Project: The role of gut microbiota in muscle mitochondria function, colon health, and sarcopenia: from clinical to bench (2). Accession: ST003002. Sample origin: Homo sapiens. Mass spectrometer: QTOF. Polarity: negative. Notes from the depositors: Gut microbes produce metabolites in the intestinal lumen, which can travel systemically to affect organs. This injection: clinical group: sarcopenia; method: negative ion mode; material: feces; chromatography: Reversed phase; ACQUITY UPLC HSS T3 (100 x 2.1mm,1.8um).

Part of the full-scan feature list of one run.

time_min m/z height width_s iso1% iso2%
2.32 453.198 4.1e2 5 - -
2.32 141.017 3.7e2 5 - -
2.32 344.903 3.6e2 3 - -
2.32 955.966 3.0e2 9 - -
2.33 981.015 3.5e2 26 - -
2.34 214.880 3.2e2 3 - -
2.34 203.886 3.0e2 3 - -
2.35 232.974 3.4e2 5 - -
2.35 109.030 8.0e2 4 - -
2.35 216.124 5.2e2 2 - -
2.35 207.107 3.1e2 2 - -
2.36 168.030 7.7e2 3 - -
2.36 329.873 7.6e2 3 - -
2.36 327.876 6.3e2 3 - -
2.36 203.832 3.0e2 5 - -
2.37 137.025 6.9e2 4 - -
2.37 93.035 4.0e2 3 - -
2.38 480.172 6.7e2 4 - -
2.39 116.050 3.2e2 2 - -
2.40 81.035 7.7e2 4 - -
2.40 331.118 3.8e2 2 - -
2.40 269.915 1.1e3 4 - -
2.40 271.913 7.3e2 2 - -
2.40 220.969 4.2e2 2 - -
2.40 330.041 3.9e2 2 - -
2.40 578.229 3.1e2 3 - -
2.41 305.892 1.1e3 3 - -
2.41 113.061 1.1e3 3 - -
2.41 316.061 9.2e2 2 - -
2.41 167.033 8.3e2 3 - -
2.41 285.131 8.3e2 2 - -
2.41 307.889 8.3e2 3 - -
2.41 213.075 8.2e2 3 - -
2.41 251.021 8.0e2 3 - -
2.41 216.048 7.7e2 3 - -
2.41 281.950 4.5e2 3 - -
2.41 289.060 3.8e2 3 - -
2.41 185.045 3.3e2 5 - -
2.42 293.909 1.3e3 3 - -
2.42 304.024 6.7e2 4 - -
